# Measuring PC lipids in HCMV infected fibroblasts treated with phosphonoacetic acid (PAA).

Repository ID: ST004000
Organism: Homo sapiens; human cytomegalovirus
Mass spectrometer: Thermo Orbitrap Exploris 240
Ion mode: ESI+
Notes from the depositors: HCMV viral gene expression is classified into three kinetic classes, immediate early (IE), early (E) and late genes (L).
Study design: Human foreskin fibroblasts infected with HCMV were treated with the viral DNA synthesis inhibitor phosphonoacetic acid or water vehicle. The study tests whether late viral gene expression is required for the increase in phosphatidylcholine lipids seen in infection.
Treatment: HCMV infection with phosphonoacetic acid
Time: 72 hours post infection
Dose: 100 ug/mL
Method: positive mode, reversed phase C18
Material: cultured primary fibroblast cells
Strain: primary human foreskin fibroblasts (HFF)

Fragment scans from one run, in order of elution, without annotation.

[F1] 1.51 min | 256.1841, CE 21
"80.9478","73"
"82.9450","31"
"88.0757","18"
"126.9772","15"
"130.0734","14"
"154.9932","14"
"194.0093","80"
"198.8621","28"
"203.0859","79"
"256.1842","1000"

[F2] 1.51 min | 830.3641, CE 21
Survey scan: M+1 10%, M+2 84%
"112.8957","505"
"114.8931","232"
"117.9926","73"
"164.8417","75"
"203.0850","394"
"213.1390","83"
"229.0191","83"
"290.7670","76"
"380.7158","67"
"582.5560","81"
"596.5253","94"
"830.3648","1000"

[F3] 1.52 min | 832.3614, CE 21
"112.8956","440"
"114.8930","261"
"141.8461","65"
"149.0455","76"
"166.0019","62"
"200.9570","60"
"221.0845","204"
"239.0942","110"
"247.0661","65"
"281.0520","158"
"299.0616","264"
"355.0701","926"
"356.0696","65"
"359.0287","87"
"415.0365","174"
"429.0884","85"
"683.4077","72"
"698.7364","64"
"704.9766","68"
"832.3610","1000"

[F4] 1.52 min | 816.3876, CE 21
"112.8958","316"
"114.8933","171"
"143.0790","100"
"182.2119","93"
"203.0852","568"
"244.1469","88"
"256.9734","108"
"288.7672","92"
"414.4926","119"
"418.8725","94"
"431.9494","99"
"436.8740","101"
"639.7214","96"
"710.4550","130"
"816.3883","1000"

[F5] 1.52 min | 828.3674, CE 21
"96.9219","103"
"112.8956","753"
"114.8931","156"
"456.5081","78"
"494.0495","80"
"597.1149","75"
"656.2482","78"
"713.6174","74"
"828.3674","1000"

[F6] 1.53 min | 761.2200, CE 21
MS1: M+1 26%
"81.0601","75"
"105.8837","68"
"112.8959","95"
"125.8737","62"
"158.8607","69"
"184.0733","90"
"185.9304","73"
"203.0851","430"
"227.0412","90"
"240.8307","70"
"298.0131","70"
"357.9543","76"
"590.4456","72"
"663.5133","71"
"708.4390","74"
"761.2208","1000"

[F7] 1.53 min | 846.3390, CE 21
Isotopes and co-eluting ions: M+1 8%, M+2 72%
"96.9215","59"
"110.0467","56"
"112.1018","58"
"112.8957","514"
"114.8930","185"
"273.8542","57"
"302.7455","53"
"304.7454","79"
"331.3454","64"
"391.4510","57"
"420.6597","107"
"422.6559","63"
"548.2949","52"
"641.9695","54"
"643.0783","53"
"644.1619","56"
"657.0028","57"
"842.1036","60"
"846.3376","1000"

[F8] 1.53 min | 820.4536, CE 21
"112.8956","1000"
"114.8931","334"
"116.9479","199"
"117.9366","163"
"142.0625","178"
"203.0855","973"
"217.9360","164"
"235.8913","170"
"714.4459","238"

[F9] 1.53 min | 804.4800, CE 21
"88.0813","224"
"112.8959","696"
"114.8930","260"
"203.0851","1000"
"254.8626","172"
"736.5367","199"

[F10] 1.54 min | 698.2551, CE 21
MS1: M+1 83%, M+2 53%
"86.0540","123"
"112.8958","468"
"114.8934","136"
"203.0857","696"
"221.0847","208"
"225.0431","195"
"239.0956","232"
"295.1034","338"
"299.0616","213"
"351.2510","124"
"369.1216","185"
"420.9452","135"
"572.7734","136"
"582.5560","135"
"698.2554","1000"

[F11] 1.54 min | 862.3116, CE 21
"110.0216","88"
"112.8957","768"
"114.8932","245"
"190.9644","87"
"246.7837","78"
"269.1736","72"
"304.7435","107"
"320.7198","79"
"715.5236","85"
"804.3557","91"
"862.3141","1000"

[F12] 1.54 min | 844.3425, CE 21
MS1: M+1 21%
"112.8957","646"
"114.8932","150"
"182.9075","98"
"340.0043","85"
"392.4200","97"
"420.6600","96"
"629.6536","91"
"687.9109","84"
"844.3400","1000"

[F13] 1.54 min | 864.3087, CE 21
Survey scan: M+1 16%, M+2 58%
"112.8956","539"
"114.8930","287"
"300.3158","87"
"304.7415","182"
"748.3954","80"
"852.3323","89"
"864.3101","1000"

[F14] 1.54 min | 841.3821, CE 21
"112.8958","757"
"114.8928","185"
"143.8396","203"
"172.0059","178"
"203.0852","1000"
"256.9169","195"
"493.4390","188"
"788.3806","443"

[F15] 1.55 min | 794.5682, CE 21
"112.8958","1000"
"386.2239","521"
"410.4217","529"
"633.4755","521"
"748.6292","620"

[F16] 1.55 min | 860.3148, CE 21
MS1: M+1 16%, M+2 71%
"112.8957","770"
"114.8930","276"
"135.8406","100"
"171.9481","86"
"304.7413","93"
"310.7206","87"
"343.0799","90"
"370.7909","84"
"419.5002","90"
"453.0810","94"
"717.8730","86"
"724.4976","94"
"860.3153","1000"

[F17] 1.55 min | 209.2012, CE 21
"149.0234","31"
"209.2010","1000"

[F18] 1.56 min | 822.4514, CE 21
"94.9739","203"
"112.8957","757"
"114.8928","306"
"125.9780","174"
"203.0850","1000"
"511.3637","225"

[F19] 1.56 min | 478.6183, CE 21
"56.0098","161"
"61.8850","164"
"88.1122","615"
"112.8958","880"
"203.0854","1000"
"266.1680","178"
"296.0375","165"
"350.0927","154"
"402.3088","160"

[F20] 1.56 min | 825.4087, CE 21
"100.0672","436"
"108.0373","396"
"112.8957","1000"
"335.8982","433"
"365.0929","395"
"772.4068","812"
"776.9969","410"

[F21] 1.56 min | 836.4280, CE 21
"112.8956","1000"
"114.8930","493"
"118.9035","172"
"152.1892","196"
"177.0297","190"
"185.8961","177"
"225.2245","197"
"301.1332","180"
"343.3674","171"
"421.4061","186"
"523.2269","205"

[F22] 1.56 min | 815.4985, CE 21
"100.0034","336"
"112.8957","1000"
"301.1137","311"
"321.9676","346"
"392.6614","372"

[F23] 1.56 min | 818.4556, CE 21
"105.0836","251"
"105.8659","287"
"112.8958","1000"
"114.8933","591"
"150.8867","272"
"217.8211","275"
"265.3109","317"
"308.2363","250"
"385.4751","279"
"400.3156","258"
"512.5206","337"
"712.4445","339"

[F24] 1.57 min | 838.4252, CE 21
"97.0224","282"
"112.8957","1000"
"244.7454","312"
"301.2426","285"
"386.3986","273"
"414.4504","309"
"823.2599","310"
"830.5181","297"

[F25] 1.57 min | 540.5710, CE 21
"104.0546","373"
"112.0703","458"
"112.8957","1000"
"114.8930","445"
"175.9403","363"
"218.9054","374"
"295.9289","436"
"305.3615","353"
"325.6803","485"
"336.3319","388"
"375.0719","384"
"402.2138","448"

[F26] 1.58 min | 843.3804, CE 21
"112.8958","1000"
"114.8932","385"
"141.8756","238"
"203.0849","320"
"260.0403","235"
"416.4652","253"
"430.2645","233"
"494.0314","274"
"503.0908","266"
"529.6959","271"
"530.7412","263"
"790.3859","357"

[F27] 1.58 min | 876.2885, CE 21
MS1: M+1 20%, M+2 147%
"99.0682","133"
"104.9543","144"
"112.8957","1000"
"114.8931","384"
"174.1864","141"
"202.0777","993"
"203.0849","162"
"304.1644","134"
"320.7187","191"
"392.8859","130"
"494.5908","184"
"876.2872","993"

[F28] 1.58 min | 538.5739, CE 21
"112.8958","515"
"114.8934","227"
"116.8377","116"
"118.9675","111"
"202.0776","1000"
"203.0838","227"
"301.0568","129"
"439.9659","125"
"490.5027","124"
"523.2672","133"
"533.4066","125"

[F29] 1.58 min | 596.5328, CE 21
"93.1115","135"
"112.8960","1000"
"114.8932","164"
"157.1532","147"
"195.1580","173"
"596.5345","224"

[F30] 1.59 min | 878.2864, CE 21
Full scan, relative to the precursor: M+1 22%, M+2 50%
"112.8957","767"
"114.8932","283"
"116.8685","99"
"304.7450","101"
"415.8586","93"
"481.2943","98"
"878.2862","1000"
